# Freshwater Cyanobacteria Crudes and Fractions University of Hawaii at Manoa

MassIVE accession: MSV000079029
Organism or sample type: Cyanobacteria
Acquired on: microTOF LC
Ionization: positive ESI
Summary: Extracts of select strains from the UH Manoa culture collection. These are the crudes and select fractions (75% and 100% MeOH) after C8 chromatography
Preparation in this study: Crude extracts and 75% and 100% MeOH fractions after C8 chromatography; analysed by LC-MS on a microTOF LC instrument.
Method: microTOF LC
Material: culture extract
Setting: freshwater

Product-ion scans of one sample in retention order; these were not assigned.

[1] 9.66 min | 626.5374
strong (>30%): 313.275 314.287 325.239 563.471 623.032
medium (5-30%): 150.135 223.134 223.205 233.219 253.247 280.223 309.325 311.223 328.331 329.314 337.230 371.966 410.292 529.446 555.473 561.501 564.473 569.487 572.473 605.498 622.034 623.379 624.037

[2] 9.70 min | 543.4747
strong (>30%): 543.476
medium (5-30%): 211.117 249.256 279.157 304.234 350.178 367.798 375.281 416.380 438.375 445.975 460.455 464.815 487.448 501.376 526.417 534.565 540.500 541.446
weak (<5%): 232.043 250.213 256.136 351.205 407.341 432.430 435.378 445.383 528.513

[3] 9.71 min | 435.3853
strong (>30%): 375.367 403.358
medium (5-30%): 207.135 219.214 223.133 235.190 251.168 263.183 281.177 291.234 301.284 308.205 315.332 317.075 318.086 347.298 357.343 363.107 376.370 377.371 378.883 385.353 386.364 391.304 404.369 414.421 433.343 435.383

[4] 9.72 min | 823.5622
strong (>30%): 777.559 778.539 779.551 821.580 823.569
medium (5-30%): 205.213 213.113 223.129 236.100 248.180 249.115 313.194 341.313 441.276 454.401 463.249 463.455 497.301 521.314 537.251 570.355 670.592 680.616 739.546 780.595 789.705 818.900 821.949

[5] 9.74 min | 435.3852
strong (>30%): 403.356 404.364
medium (5-30%): 150.127 163.071 171.120 203.145 207.107 235.160 259.996 273.182 306.786 325.208 329.291 345.317 347.298 375.374 376.362 377.358 385.388 386.339 387.355 392.384 401.316 403.490 405.359 418.284 419.341 433.385

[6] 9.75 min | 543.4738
strong (>30%): 543.480
medium (5-30%): 272.193 283.272 284.260 285.260 288.131 335.205 346.336 358.276 461.413 494.038 499.394 523.481 526.549 539.440 541.453
weak (<5%): 232.179 455.367 487.444 488.965 503.462 513.380 522.461 524.561 540.269 541.025 541.248 541.678

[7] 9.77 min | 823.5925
strong (>30%): 823.593
medium (5-30%): 525.333 539.314 821.580
weak (<5%): 241.072 247.147 267.262 285.285 303.223 309.224 319.224 322.246 346.170 413.306 498.312 517.504 526.347 537.319 552.397 643.519 660.541 661.552 719.612 749.513 758.632 807.665 819.529 820.640

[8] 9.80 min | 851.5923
strong (>30%): 833.578 834.592 849.581 851.591
medium (5-30%): 150.144 227.184 237.159 285.153 305.280 307.266 326.175 353.306 402.108 495.336 515.433 517.432 521.300 539.331 550.309 687.953 832.804 835.590 836.567 847.597 848.626
weak (<5%): 351.157 527.514 540.324

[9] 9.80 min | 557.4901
strong (>30%): 557.486
medium (5-30%): 191.180 221.238 328.339 554.528 555.470
weak (<5%): 231.141 233.161 275.156 306.317 317.200 319.258 337.332 394.286 465.090 477.419 494.489 499.440 503.462 515.433 517.316 524.459 530.579 531.534 536.601 538.543 541.524 555.293

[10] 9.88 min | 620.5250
strong (>30%): 620.522
medium (5-30%): 540.012
weak (<5%): 247.999 250.909 279.242 291.950 311.943 331.961 341.321 346.989 351.970 353.961 360.161 393.978 395.971 413.977 414.950 446.366 476.002 477.993 515.505 525.496 558.025 562.506 602.498 608.624 617.481 618.489

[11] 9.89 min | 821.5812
strong (>30%): 591.493 592.502 821.574
medium (5-30%): 171.112 199.068 242.162 267.199 278.273 312.236 313.149 335.298 354.261 404.310 407.315 446.420 505.244 525.352 535.494 539.328 570.370 593.505 631.528 641.566 708.570 777.553 817.499 819.617 819.849

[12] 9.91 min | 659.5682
strong (>30%): 361.319 379.332 380.339 397.346 657.550 659.573
medium (5-30%): 178.128 207.098 241.290 247.177 265.263 333.328 337.316 366.308 390.334 420.285 455.340 541.455 545.438 568.514 570.492 599.553 600.521 601.505 645.477 655.542 655.753 656.533
